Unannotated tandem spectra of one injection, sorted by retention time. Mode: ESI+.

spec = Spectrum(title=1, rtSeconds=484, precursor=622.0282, mz_array=[171.0131,195.0006,229.9248,245.9354,256.0071,289.9398,290.9459,333.9452,335.8507,371.2182,393.9784,414.0211,414.3070,415.9587,457.9881,478.0197,540.0084,579.6220,606.4391,619.3564,619.6381,622.0312], intensity_array=[6,4,5,4,3,4,3,3,3,7,16,3,4,4,4,4,4,4,3,5,3,100])

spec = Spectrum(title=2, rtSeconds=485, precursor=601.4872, mz_array=[164.9839,179.0015,179.9945,180.9777,183.0120,194.9963,196.9861,197.0118,198.9845,210.9902,213.0056,214.9858,229.0039,230.9779,249.0837,263.0922,267.0930,281.1068,282.1071,435.2682,599.3897,601.4865], intensity_array=[7,29,4,6,4,22,7,7,5,5,11,6,23,4,6,4,7,7,5,3,6,100])

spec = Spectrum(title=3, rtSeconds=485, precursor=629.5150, mz_array=[165.9856,167.0267,178.9975,179.9964,194.9971,197.0126,199.0134,210.9898,214.9844,229.0005,230.0014,247.0209,267.0924,281.1084,283.0877,348.1522,373.2886,613.4573,614.4507,627.4749,627.5825,629.5156], intensity_array=[11,9,31,8,14,33,10,23,25,12,8,9,11,9,9,8,9,21,9,11,8,100])

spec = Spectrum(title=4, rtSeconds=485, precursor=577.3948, mz_array=[220.0373,224.9889,225.0429,240.9848,252.9860,253.0160,309.0850,310.0791,324.1052,325.0757,425.2038,427.1882,456.3098,493.2663,495.2809,509.2981,510.2770,511.2954,533.4497,562.3794,575.2826,577.3923], intensity_array=[16,15,18,33,23,16,26,17,15,36,28,15,14,32,33,38,21,17,15,18,16,100])

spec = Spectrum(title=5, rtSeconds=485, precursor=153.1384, mz_array=[107.9570,142.9741,153.1389], intensity_array=[7,5,100])

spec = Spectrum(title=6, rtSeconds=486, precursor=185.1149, mz_array=[142.0015,143.9237,158.1142,161.9664,163.1159,163.9461,168.0972,179.9827,185.1161], intensity_array=[9,5,7,9,10,7,7,14,100])

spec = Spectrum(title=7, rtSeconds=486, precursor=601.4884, mz_array=[164.9845,165.9794,176.9889,178.9991,182.9962,193.9849,194.9963,196.0019,196.9786,197.0093,198.0146,206.0145,210.9908,213.0069,214.9871,229.0012,236.0275,252.0181,265.0754,267.0872,283.0838,601.4865], intensity_array=[12,4,4,20,3,3,12,5,4,14,3,2,14,14,7,12,4,6,3,5,11,100])

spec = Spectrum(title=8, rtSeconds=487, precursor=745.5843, mz_array=[184.0766,222.9734,224.9880,226.9839,238.9647,239.0044,240.0042,240.9839,254.9597,254.9975,256.9743,270.9959,309.0826,310.0826,325.0781,326.0747,339.0912,411.1844,425.1998,677.4809,678.4818,745.5836], intensity_array=[32,14,87,15,17,47,37,43,14,24,14,15,15,15,28,15,17,13,13,21,13,100])

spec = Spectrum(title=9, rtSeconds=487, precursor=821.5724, mz_array=[184.0712,239.0015,258.9474,298.9685,315.3036,316.9383,326.2650,433.2872,449.3038,601.4977,653.3498,785.4871,785.6534,803.5662,804.5676,805.5588,806.5459,818.5402,818.6766,818.9007,819.5356,819.6798], intensity_array=[97,44,20,32,24,29,25,27,22,37,31,20,47,100,58,46,24,27,41,25,49,33])

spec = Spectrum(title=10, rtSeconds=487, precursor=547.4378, mz_array=[193.0198,193.0502,195.0465,209.0485,239.2376,280.9246,291.8240,293.1386,339.2401,365.2062,373.2176,375.3828,390.8857,446.3314,461.3252,471.4066,505.9296,514.4963,529.3469,529.4305,544.4252,547.4411], intensity_array=[19,25,24,19,23,20,27,37,17,26,22,22,23,25,17,21,17,17,24,18,19,100])

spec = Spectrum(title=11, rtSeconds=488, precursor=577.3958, mz_array=[153.1287,157.1265,224.9828,238.9666,239.0043,241.9802,242.9954,252.9830,256.9755,257.0060,258.9985,272.9908,294.2783,325.0794,385.7696,411.1780,426.2010,509.2929,510.3027,537.3803,575.4630,577.3889], intensity_array=[23,29,53,34,66,26,27,31,26,50,26,30,24,42,27,32,36,55,32,25,40,100])

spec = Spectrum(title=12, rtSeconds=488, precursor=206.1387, mz_array=[102.0561,164.0962,206.1395], intensity_array=[9,7,100])

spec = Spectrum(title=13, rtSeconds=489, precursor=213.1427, mz_array=[97.1004,129.0499,145.0420,173.0116,179.1030,195.1336,213.1427], intensity_array=[16,13,12,11,8,18,100])

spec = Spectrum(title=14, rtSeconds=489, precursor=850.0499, mz_array=[184.0748,185.0841,194.9958,197.0084,236.9603,239.9657,262.1826,314.2740,361.0678,385.0640,543.9589,551.5240,591.4933,675.9764,784.6948,808.0026,808.5428,808.9916,831.6248,846.6929,847.6953,850.0604], intensity_array=[100,6,5,5,5,6,6,5,6,7,7,6,18,9,7,53,10,11,5,5,15,18])

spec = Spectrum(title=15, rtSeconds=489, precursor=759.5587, mz_array=[184.0727,239.0035,241.0013,252.9828,254.9988,270.9921,323.1004,341.1090,355.0912,408.2081,423.1980,425.2046,433.3004,509.2962,601.4882,677.4839,678.4887,679.4751,743.5298,745.5954,757.5436,759.5576], intensity_array=[51,100,15,18,48,36,21,16,14,13,15,23,25,36,58,29,18,14,15,20,55,35])

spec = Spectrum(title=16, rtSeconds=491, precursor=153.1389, mz_array=[112.0021,153.1370], intensity_array=[4,100])

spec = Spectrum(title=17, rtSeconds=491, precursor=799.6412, mz_array=[178.9987,184.0730,194.9931,197.0111,229.0019,230.9918,232.9941,281.1026,297.1014,323.2461,325.2540,449.2921,779.6212,781.6347,782.6340,783.6437,784.6428,796.6364,797.5317,797.6024,797.6958,799.6308], intensity_array=[33,100,19,25,58,16,19,50,15,19,29,30,20,39,46,28,15,18,31,18,21,54])

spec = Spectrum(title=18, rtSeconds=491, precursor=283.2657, mz_array=[155.1786,163.1545,164.1501,184.1324,194.1422,205.1639,227.1046,240.9690,261.8896,281.0768,283.2631], intensity_array=[9,24,27,29,28,34,19,24,26,24,100])

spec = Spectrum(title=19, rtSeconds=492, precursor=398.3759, mz_array=[101.0719,125.0988,133.0362,139.1519,178.9971,181.1601,184.1779,247.2459,254.2906,278.2215,296.2900,299.1600,303.3055,304.3219,321.3161,338.3096,338.3421,339.3408,341.3477,379.3112,380.3043,391.2548], intensity_array=[4,4,5,5,3,4,4,4,3,4,3,3,5,3,12,11,100,28,3,6,3,4])

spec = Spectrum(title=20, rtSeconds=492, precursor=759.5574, mz_array=[179.0007,184.0724,224.9888,239.0044,240.0033,252.9864,253.9816,254.9970,256.9841,270.9900,323.0904,339.0535,341.1082,425.1999,426.2133,509.2950,601.4866,677.4930,678.4989,679.4824,743.5407,757.5503], intensity_array=[25,44,24,87,45,39,26,71,34,46,40,30,34,46,25,38,97,99,34,35,27,100])

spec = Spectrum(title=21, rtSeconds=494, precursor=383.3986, mz_array=[95.0857,159.1136,169.0362,198.1875,215.0320,226.1755,229.1577,239.2349,241.1171,259.1570,267.1091,295.1530,340.2544,344.3453,363.3302,366.3185,381.2484,381.3248,381.3478], intensity_array=[78,75,86,97,35,51,30,56,53,46,11,37,49,60,32,48,42,81,100])

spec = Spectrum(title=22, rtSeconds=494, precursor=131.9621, mz_array=[103.9935,121.9657,122.0155,122.1018,128.9598,131.9615], intensity_array=[12,100,3,4,7,51])

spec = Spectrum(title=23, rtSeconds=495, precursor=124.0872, mz_array=[116.9673,124.0865], intensity_array=[3,100])

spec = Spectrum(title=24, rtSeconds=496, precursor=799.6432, mz_array=[179.0007,184.0746,194.9977,197.0100,210.9903,213.0067,214.9861,229.0024,247.0127,247.2457,265.2509,281.1062,323.2472,449.2959,533.3823,779.6304,781.6362,782.6376,795.5110,797.5495,797.6299,799.6410], intensity_array=[41,100,53,28,19,25,14,37,18,17,23,19,17,14,39,27,32,38,14,24,30,49])

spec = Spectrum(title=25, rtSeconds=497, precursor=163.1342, mz_array=[107.0695], intensity_array=[100])

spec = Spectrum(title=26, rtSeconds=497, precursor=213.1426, mz_array=[195.1333,195.9066,196.1371,213.1438], intensity_array=[19,5,18,100])

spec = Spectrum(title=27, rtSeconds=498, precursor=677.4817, mz_array=[239.0003,240.9997,255.0016,270.9906,271.0325,271.9906,285.0136,292.2327,325.0920,338.3398,339.0916,339.3470,341.1037,393.2998,411.4016,425.2090,441.1991,661.6517,662.4394,662.6747,675.4921,677.4836], intensity_array=[100,15,79,36,19,20,14,15,18,79,17,17,49,16,17,35,18,18,20,15,31,80])

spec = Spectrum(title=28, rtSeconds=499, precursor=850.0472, mz_array=[85.0397,117.0899,184.0726,184.1029,185.1418,263.8941,284.9579,298.9750,450.3201,460.9948,513.2582,563.4717,591.4971,594.2614,675.9804,725.5399,806.5467,808.0031,808.5551,809.0084,847.5528,847.6989], intensity_array=[8,8,100,8,8,8,13,13,8,9,9,11,18,8,12,8,12,72,13,22,13,16])

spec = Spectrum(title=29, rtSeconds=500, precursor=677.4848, mz_array=[99.1157,179.1648,214.0101,222.9708,238.9644,239.0054,240.9994,253.0124,255.0005,256.9820,257.0092,269.0187,271.0031,272.9984,310.3089,338.3415,339.0884,339.3423,355.1349,593.3884,675.5175,677.4830], intensity_array=[17,15,17,16,15,75,35,29,71,18,16,21,47,18,16,72,26,16,16,27,100,96])

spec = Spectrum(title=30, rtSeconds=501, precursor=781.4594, mz_array=[115.0941,129.1090,147.1173,179.0017,194.9957,210.9941,213.0058,214.9841,217.1968,229.0010,533.3986,601.4932,602.4871,693.9965,695.3493,696.3488,765.4262,766.4292,767.4350,767.6263,768.4337,781.4585], intensity_array=[13,25,30,33,20,12,19,21,23,30,18,17,17,14,52,41,100,52,26,17,19,51])

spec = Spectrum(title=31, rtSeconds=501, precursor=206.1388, mz_array=[76.0816,95.0481,161.0728,164.0983,170.1205,206.1366], intensity_array=[14,8,14,9,11,100])

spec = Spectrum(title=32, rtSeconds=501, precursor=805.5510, mz_array=[184.0733,213.0042,284.9551,285.9587,298.9395,298.9705,300.9542,314.9625,316.9885,369.0449,383.0641,385.0473,399.0635,401.0711,737.4433,745.5864,747.5749,783.6546,802.5814,802.6481,803.5637,805.5454], intensity_array=[27,10,42,20,11,34,18,13,12,16,10,10,10,19,11,12,10,10,13,12,20,100])

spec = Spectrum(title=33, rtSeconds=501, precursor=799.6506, mz_array=[178.9990,184.0725,194.9928,197.0116,210.9903,229.0019,267.2686,281.1060,323.2345,325.2603,433.3109,434.2963,449.2930,533.3813,779.6217,780.6324,781.6367,782.6466,783.4614,783.6412,797.6263,797.7238], intensity_array=[100,32,35,41,55,66,35,52,41,57,24,36,32,32,29,36,91,74,27,31,51,24])

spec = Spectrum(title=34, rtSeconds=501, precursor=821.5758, mz_array=[184.0749,214.9825,240.9522,284.9511,298.9743,383.0576,447.2780,534.4133,601.4927,653.3671,737.4532,745.5906,784.6310,803.5731,804.5712,805.5786,806.5695,807.5201,817.6841,818.5823,819.5397,819.6702], intensity_array=[9,12,10,11,17,10,10,12,21,10,15,13,11,100,56,28,9,9,10,11,19,12])

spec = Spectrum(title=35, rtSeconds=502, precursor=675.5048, mz_array=[236.9910,239.0033,240.0002,252.9813,253.0185,254.9964,255.9933,269.0134,270.9876,271.9988,323.0951,338.3432,339.0893,423.1843,425.2037,485.3159,507.2689,594.3995,631.5268,672.6334,673.4641,675.5031], intensity_array=[51,100,55,35,48,92,25,66,23,23,50,70,29,38,24,23,26,27,23,30,42,73])

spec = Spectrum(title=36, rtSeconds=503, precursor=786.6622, mz_array=[179.0013,180.9968,184.0730,194.9949,196.9764,210.9874,213.0044,229.0026,239.0022,281.1074,283.0939,449.2895,533.3832,534.3911,767.4198,767.6295,768.4249,768.6312,783.4591,783.6487,784.6609,786.6656], intensity_array=[51,17,49,23,14,14,16,38,16,14,16,15,47,24,21,19,27,18,24,100,52,20])

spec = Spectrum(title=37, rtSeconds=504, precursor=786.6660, mz_array=[179.0000,184.0723,194.9958,197.0101,210.9924,213.0037,229.0031,281.1043,449.2805,533.3907,534.3896,535.4005,697.3521,767.4194,767.6243,768.4377,768.6256,768.6576,769.4344,783.6562,784.6475,786.6587], intensity_array=[100,49,24,36,38,41,48,47,40,53,34,21,29,40,19,36,27,27,23,89,54,21])

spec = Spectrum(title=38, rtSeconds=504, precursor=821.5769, mz_array=[147.1191,178.9992,184.0744,185.0766,231.2154,239.0019,298.9687,299.9710,317.9771,372.0286,401.0406,533.3832,601.4793,678.4839,739.4543,803.5726,803.6291,804.5602,805.5705,806.5635,819.5360,819.6592], intensity_array=[75,51,92,30,29,28,39,35,39,27,32,26,33,27,25,100,30,94,64,63,66,35])

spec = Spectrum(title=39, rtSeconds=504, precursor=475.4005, mz_array=[98.9768,139.0445,153.0005,171.0165,179.9999,180.9977,184.0715,222.1520,236.9546,239.1022,262.0067,267.2149,284.0869,292.0685,433.2919,436.0654,460.4541,461.3187,472.4449,473.2944,473.3877,475.4056], intensity_array=[34,31,22,48,25,48,32,29,30,29,33,33,25,25,69,27,29,29,26,27,47,100])

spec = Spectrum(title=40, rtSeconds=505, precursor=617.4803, mz_array=[178.9988,194.9969,195.9979,197.0116,198.0145,210.9886,213.0062,215.0150,216.9901,220.0291,229.0010,230.9906,281.1078,297.1070,365.1956,366.1884,449.2871,533.3856,534.3934,602.3136,615.4657,615.5542], intensity_array=[60,99,32,29,28,30,100,23,18,23,82,30,31,35,51,24,23,73,41,19,53,25])

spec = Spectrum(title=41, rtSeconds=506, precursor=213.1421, mz_array=[111.0362,128.0348,129.0484,145.0417,155.1326,170.1927,171.0913,195.1283,196.1346,213.1396], intensity_array=[6,9,8,8,6,5,4,10,8,100])

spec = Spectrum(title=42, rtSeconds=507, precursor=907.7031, mz_array=[179.0005,197.0116,224.9954,229.0015,238.9978,254.9642,254.9989,263.1372,283.0899,307.2137,433.3047,434.2993,579.5312,601.4821,602.4902,603.5038,746.5880,747.5801,889.6785,904.6800,905.5934,905.6384], intensity_array=[11,24,11,14,13,13,10,10,10,13,46,24,14,100,49,12,18,15,13,13,13,17])

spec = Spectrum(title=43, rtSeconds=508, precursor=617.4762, mz_array=[179.0000,181.0020,194.9945,195.9934,196.9841,197.0105,198.0111,210.9874,213.0069,230.0017,239.9739,247.0084,263.1000,281.1071,297.1040,365.1941,366.2012,517.3223,533.3850,534.3918,615.4482,615.5392], intensity_array=[78,29,98,28,23,47,29,30,91,23,23,42,53,97,23,100,35,30,74,32,28,26])

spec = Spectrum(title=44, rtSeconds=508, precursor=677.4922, mz_array=[101.0696,238.9643,239.0026,239.9999,241.0022,252.9816,254.9983,257.0179,270.9940,338.3403,339.0902,341.1046,343.1077,423.1870,425.2147,426.1939,507.2779,508.2687,592.3831,643.5855,661.4451,675.5098], intensity_array=[14,13,100,17,21,24,75,18,13,14,32,36,18,17,12,18,17,22,15,20,12,17])

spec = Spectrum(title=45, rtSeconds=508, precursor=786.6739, mz_array=[178.9986,180.0028,184.0736,194.9968,197.0119,210.9893,213.0051,214.9884,229.0042,270.9933,281.1031,449.2925,533.3862,534.3933,535.3866,697.3563,767.4218,768.6302,783.4653,783.6543,784.4522,784.6530], intensity_array=[67,32,34,34,49,36,42,37,46,23,41,22,77,47,28,23,36,30,25,100,28,84])

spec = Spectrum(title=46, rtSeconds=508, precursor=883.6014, mz_array=[129.1082,159.1033,197.0109,324.1155,344.9233,433.2990,434.2943,435.2964,436.3119,495.2731,509.3241,577.3859,577.4091,578.3903,580.3993,723.5031,804.5703,863.5286,864.5336,865.5286,866.5138,866.5527], intensity_array=[22,18,19,14,35,100,37,18,24,17,17,15,16,20,18,17,17,31,22,35,23,24])

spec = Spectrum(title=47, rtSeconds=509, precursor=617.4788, mz_array=[121.0097,178.9996,180.0015,193.0511,194.9937,197.0097,210.9868,211.9882,213.0088,281.1029,283.1069,295.1259,297.1004,365.1891,449.2836,490.3177,533.3879,534.3882,599.4713,601.4413,615.4698,617.4738], intensity_array=[26,80,23,22,100,64,27,48,23,37,37,25,46,35,43,26,76,67,23,23,60,25])

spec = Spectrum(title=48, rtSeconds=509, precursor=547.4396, mz_array=[123.0788,184.0711,208.0949,209.0469,211.0282,214.9886,227.0260,239.0024,317.2116,367.3189,423.3816,447.3412,461.3260,461.3865,474.3836,515.2822,530.4570,540.9657,544.3846,544.4970,545.3792,547.4397], intensity_array=[13,14,18,79,30,19,18,31,14,14,16,13,40,13,17,15,20,16,18,16,14,100])

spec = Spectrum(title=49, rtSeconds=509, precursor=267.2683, mz_array=[126.1251,128.0781,151.0740,151.1447,208.1688,211.2003,227.2607,244.9991,251.1557], intensity_array=[97,41,100,80,26,49,90,51,45])

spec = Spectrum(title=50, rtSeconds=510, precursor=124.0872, mz_array=[105.9538,124.0869], intensity_array=[3,100])

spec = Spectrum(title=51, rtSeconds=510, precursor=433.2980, mz_array=[137.1303,169.0259,179.0022,179.9980,180.9963,184.0679,194.9949,197.0108,198.9862,199.0044,213.0075,214.9850,229.0007,230.9940,248.0719,249.0770,281.1041,305.1357,408.2968,431.2527,431.3273,433.2991], intensity_array=[8,8,32,9,11,9,27,9,17,13,15,9,18,13,10,18,11,10,12,8,11,100])

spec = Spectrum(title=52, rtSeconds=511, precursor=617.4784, mz_array=[83.0846,179.0054,192.9736,194.9978,197.0150,210.9909,229.0016,280.2688,281.1071,297.1003,309.0699,318.1017,320.0827,365.2030,411.2682,449.2806,465.3066,483.3556,528.3366,533.3829,534.4048,615.4567], intensity_array=[26,88,17,86,36,16,72,20,73,42,15,19,16,43,21,31,15,20,16,100,23,28])

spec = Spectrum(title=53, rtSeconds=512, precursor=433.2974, mz_array=[153.0007,164.9827,165.9795,179.0019,194.9966,196.9743,198.0088,198.9882,210.9868,214.0093,228.9990,247.0117,263.0891,267.0814,268.0938,270.0245,278.2896,281.1004,306.0972,388.3275,409.3009,433.3006], intensity_array=[9,9,5,33,20,5,6,6,16,6,11,10,6,9,5,6,6,10,6,9,5,100])

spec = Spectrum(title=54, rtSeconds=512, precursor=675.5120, mz_array=[238.9710,239.0035,240.0033,241.0010,253.0180,254.9974,256.0012,256.9808,257.0153,269.0103,270.9969,271.0293,323.1069,337.1110,338.3400,341.1080,342.1119,593.3922,656.4881,672.4611,673.4493,675.5026], intensity_array=[14,100,19,19,27,53,13,17,27,22,22,15,17,16,14,20,14,14,13,15,24,40])

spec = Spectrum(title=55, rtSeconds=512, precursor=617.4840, mz_array=[179.0049,180.0026,194.9964,197.0122,198.0135,213.0059,213.0242,214.0094,228.9985,247.0123,248.9922,263.0944,264.1142,279.0846,281.1047,282.1023,365.1981,449.2963,533.3934,534.3833,535.3801,615.4769], intensity_array=[98,49,34,75,28,24,23,23,58,25,20,21,23,21,100,36,66,49,82,42,49,58])

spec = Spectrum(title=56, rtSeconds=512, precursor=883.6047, mz_array=[143.1053,175.1365,178.9977,281.1053,339.0979,409.1664,433.2960,434.2994,435.2996,509.2941,577.3974,593.5170,607.5201,721.5077,843.9885,863.5273,864.5405,865.5364,866.5051,867.4821,867.5744,881.5652], intensity_array=[15,18,13,16,18,21,100,25,13,12,31,13,14,11,24,11,21,30,15,22,16,32])

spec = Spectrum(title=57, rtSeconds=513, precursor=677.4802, mz_array=[205.1920,238.9700,239.0046,240.0130,240.9997,252.9872,253.0185,255.0011,255.9985,256.9926,257.0149,269.0143,270.9935,271.0213,339.0916,341.1082,407.1891,425.2007,593.4029,607.3960,660.6560,675.5011], intensity_array=[23,32,100,20,36,58,31,52,28,46,82,26,25,28,47,35,23,22,19,22,20,54])

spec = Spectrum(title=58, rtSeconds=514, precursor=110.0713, mz_array=[88.0063,110.0730], intensity_array=[81,100])

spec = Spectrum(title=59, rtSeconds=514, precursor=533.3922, mz_array=[133.0832,179.0031,197.0126,198.0200,211.0214,212.0257,212.9898,218.9646,220.0238,229.0020,231.0039,241.0064,263.0888,293.2793,339.2952,449.3069,450.2840,506.3230,516.5187,517.3116,531.4081,531.5154], intensity_array=[42,22,35,21,22,26,31,30,24,100,66,29,35,21,23,23,21,23,22,27,84,22])

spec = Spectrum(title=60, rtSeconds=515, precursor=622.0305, mz_array=[148.9333,171.0165,180.0099,229.0078,267.9389,269.9488,271.1525,283.1072,289.9427,349.9663,373.9637,391.9876,393.9679,411.9903,455.9840,535.3965,540.0156,560.4063,595.5952,618.5796,619.5983,622.0290], intensity_array=[3,6,3,4,5,3,3,6,6,4,3,3,5,4,4,4,9,4,3,3,6,100])

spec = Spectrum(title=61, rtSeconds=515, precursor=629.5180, mz_array=[164.9850,179.0001,180.0025,181.9742,194.9959,196.9770,197.0117,198.9947,213.0054,222.0302,229.0031,230.9982,263.0966,264.0941,267.0928,268.0914,279.0937,281.1078,613.4425,614.4437,627.5540,629.5167], intensity_array=[12,34,6,4,18,4,13,5,9,5,19,9,4,4,4,5,4,7,7,7,4,100])

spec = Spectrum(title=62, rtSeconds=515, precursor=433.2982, mz_array=[154.0020,164.9863,179.0028,179.0292,180.9764,194.9958,197.0163,199.1812,213.0050,214.0084,214.9838,216.9873,229.0036,231.0063,232.9982,249.9945,252.0940,267.0861,277.1568,283.0836,396.1271,433.2996], intensity_array=[6,11,18,6,17,7,18,7,10,8,8,7,12,6,6,8,6,8,7,24,8,100])

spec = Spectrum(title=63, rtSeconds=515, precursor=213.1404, mz_array=[95.0839,96.1335,141.0605,170.1909,171.0356,188.9944,195.1281,197.1140,213.1405], intensity_array=[10,4,11,8,6,8,20,9,100])

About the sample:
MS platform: maXis
Run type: blank
Method: C18 reverse phase, ESI positive, maXis
Project: Children Saliva
Keywords: Saliva Childhood Caries Health
